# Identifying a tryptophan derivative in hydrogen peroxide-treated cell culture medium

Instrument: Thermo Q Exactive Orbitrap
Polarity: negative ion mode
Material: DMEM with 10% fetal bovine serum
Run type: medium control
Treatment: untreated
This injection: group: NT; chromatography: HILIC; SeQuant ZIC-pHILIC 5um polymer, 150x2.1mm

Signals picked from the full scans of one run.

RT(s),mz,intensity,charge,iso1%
884,94.9962,4.9e4,-,-
884,254.8562,2.6e4,-,-
885,111.0076,5.2e4,-,-
885,296.9217,3.1e4,-,-
885,218.9440,2.9e4,-,-
887,194.9359,1.1e5,-,-
887,85.0284,8.7e4,-,-
887,176.9318,7.5e4,-,-
887,216.9184,5.8e4,-,-
887,187.0241,3.1e4,-,-
887,374.8997,3.0e4,1,29
887,272.9146,2.7e4,-,-
887,224.9061,2.1e4,-,-
888,271.9250,7.1e4,1,22
888,158.9337,7.1e4,-,-
888,272.9218,5.4e4,-,-
888,330.8922,5.3e4,-,-
888,192.9094,3.7e4,-,-
888,426.8801,3.1e4,-,-
888,254.9109,3.0e4,-,-
888,253.9141,2.9e4,-,-
888,214.9170,2.7e4,-,-
888,238.9006,2.6e4,-,-
889,254.9910,3.6e4,-,-
889,174.9538,2.3e4,-,-
891,94.9630,4.5e4,-,-
891,205.8320,2.3e4,-,-
892,174.9462,8.5e4,-,-
893,147.0289,2.2e4,-,-
895,139.0061,3.5e4,-,-
895,252.9242,2.6e4,-,-
895,128.9006,2.4e4,-,-
896,175.0241,7.5e4,-,-
896,170.9961,5.2e4,-,-
898,91.0052,2.2e4,-,-
899,94.9626,4.9e4,-,-
899,336.8987,2.7e4,-,-
899,622.9945,2.2e4,1,31
900,216.9185,4.5e4,-,-
900,146.0449,2.2e4,-,-
905,174.9540,5.0e4,-,-
907,136.9486,6.3e4,-,-
910,91.0390,7.2e4,-,-
910,93.0178,4.4e4,-,-
912,208.9341,1.1e5,-,-
912,210.9312,4.2e4,-,-
914,94.9631,4.6e4,-,-
914,136.9612,2.3e4,-,-
916,96.9419,2.8e4,-,-
920,176.9413,4.5e4,-,-
920,286.9121,2.5e4,-,-
921,118.9505,2.3e4,-,-
923,91.0290,2.4e4,-,-
924,94.9965,5.2e4,-,-
924,93.0178,4.4e4,-,-
924,192.9190,2.9e4,-,-
925,154.9647,6.1e4,-,-
925,158.9432,3.3e4,-,-
927,305.0581,1.9e5,1,9
927,91.0390,8.3e4,-,-
927,117.0183,7.8e4,-,-
928,191.0191,2.1e5,1,6
928,304.0611,1.5e5,1,7
931,93.0178,4.5e4,-,-
936,248.0233,6.3e4,1,10
936,174.9540,5.9e4,-,-
936,152.9262,3.6e4,-,-
936,91.0290,2.5e4,-,-
938,310.9022,3.0e4,-,-
939,107.0352,1.7e5,-,-
939,83.0240,9.9e4,-,-
939,92.0244,5.1e4,-,-
939,132.0557,4.1e4,-,-
939,145.0511,3.0e4,-,-
939,136.0507,2.9e4,-,-
939,204.0331,2.5e4,-,-
939,122.0350,2.5e4,-,-
939,148.0507,2.3e4,-,-
939,131.0353,2.2e4,-,-
942,94.9625,5.1e4,-,-
949,386.0340,7.5e4,-,-
950,387.0309,1.1e5,1,11
950,580.0253,7.4e4,1,21
950,174.9541,6.6e4,-,-
950,132.8669,4.1e4,-,-
952,579.0286,6.0e4,-,-
954,203.8339,2.3e4,-,-
957,163.0618,3.3e4,-,-
957,133.0510,2.1e4,-,-
960,240.8706,2.8e4,-,-
961,93.0179,4.9e4,-,-
964,83.0240,8.4e4,-,-
964,134.8638,2.8e4,-,-
968,174.9541,6.9e4,-,-
971,94.9965,5.0e4,-,-
974,114.9353,1.1e5,-,-
975,105.9349,1.6e5,-,-
977,76.9902,6.6e4,-,-
979,96.9763,1.7e5,-,-
981,114.9352,1.1e5,-,-
982,94.9625,5.0e4,-,-
982,93.0179,4.9e4,-,-
982,150.9372,2.6e4,-,-
986,91.0055,2.1e4,-,-
988,194.9393,4.2e4,-,-
993,94.9918,1.5e5,-,-
995,93.0179,5.0e4,-,-
996,109.0397,1.2e5,-,-
996,91.0290,5.5e4,-,-
996,131.0353,5.3e4,-,-
996,122.0349,4.8e4,-,-
996,120.0557,3.3e4,-,-
996,133.0510,3.0e4,-,-
996,150.0663,2.8e4,-,-
997,157.0513,2.4e4,-,-
997,149.0460,2.3e4,-,-
997,147.0667,2.2e4,-,-
999,94.9960,4.8e4,-,-
999,118.0400,2.1e4,-,-
1000,92.0243,6.6e4,-,-
1000,132.0557,6.2e4,-,-
1000,145.0511,5.7e4,-,-
1000,163.0617,5.5e4,-,-
1000,136.0506,4.1e4,-,-
1000,148.0507,4.0e4,-,-
1000,121.0509,3.2e4,-,-
1000,110.0349,2.9e4,-,-
1000,108.0192,2.4e4,-,-
1000,186.0779,2.1e4,-,-
1002,272.8833,7.1e4,-,-
1002,174.9541,6.2e4,-,-
1002,134.0350,2.5e4,-,-
1003,94.9631,4.7e4,-,-
1006,83.0240,1.4e5,-,-
1009,94.9965,5.2e4,-,-
1011,68.0130,2.6e4,-,-
1015,209.0087,1.0e5,1,10
1015,91.0389,8.7e4,-,-
1015,117.9276,4.1e4,-,-
1020,195.9052,5.9e4,-,-
1020,93.0178,4.7e4,-,-
1021,174.9541,6.4e4,-,-
1028,93.0178,4.7e4,-,-
1029,94.9961,5.1e4,-,-
1035,91.0290,3.9e4,-,-
1036,174.9541,6.7e4,-,-
1045,131.0816,1.2e5,1,6
1045,91.0389,8.8e4,-,-
1046,91.0050,2.2e4,-,-
1047,93.0178,5.2e4,-,-
1049,194.9392,4.0e4,-,-
1050,174.9540,6.3e4,-,-
1050,94.9965,5.0e4,-,-
1052,83.0240,8.0e4,-,-
1053,91.0290,3.1e4,-,-
1057,94.9961,5.1e4,-,-
1057,91.0366,2.3e4,-,-
1061,91.0389,8.7e4,-,-
1064,94.9624,4.8e4,-,-
1064,145.0511,4.7e4,-,-
1064,163.0617,4.4e4,-,-
1064,131.0353,4.2e4,-,-
1064,91.0290,4.0e4,-,-
1064,133.0510,2.8e4,-,-
1068,94.9967,4.3e4,-,-
1068,194.9392,4.0e4,-,-
1070,174.9540,6.8e4,-,-
1071,83.0240,9.0e4,-,-
1072,91.0290,3.4e4,-,-
1072,136.0506,2.9e4,-,-
1072,121.0509,2.9e4,-,-
1074,194.9392,3.7e4,-,-
1078,91.0389,8.8e4,-,-
1085,195.9052,6.8e4,-,-
1085,132.9833,5.5e4,-,-
1085,117.9276,5.0e4,-,-
1086,91.0389,8.6e4,-,-
1086,272.8833,7.4e4,-,-
1088,93.0178,5.2e4,-,-
1089,174.9540,5.6e4,-,-
1089,134.9598,5.3e4,1,14
1089,94.9966,4.5e4,-,-
1090,91.0289,2.3e4,-,-
1093,174.9540,5.4e4,-,-
1097,194.9392,3.9e4,-,-
1101,172.9760,3.2e4,-,-
1103,280.9057,2.3e4,-,-
1108,114.9320,6.2e4,-,-
1108,152.9702,5.6e4,-,-
1113,194.9392,3.7e4,-,-
1114,91.0290,2.4e4,-,-
1117,93.0179,5.6e4,-,-
1121,94.9966,4.9e4,-,-
1128,91.0290,5.5e4,-,-
1128,134.0350,3.6e4,-,-
1128,157.0513,2.7e4,-,-
1128,90.0087,2.4e4,-,-
1129,109.0396,1.7e5,-,-
1129,132.0557,1.0e5,-,-
1129,145.0510,7.8e4,-,-
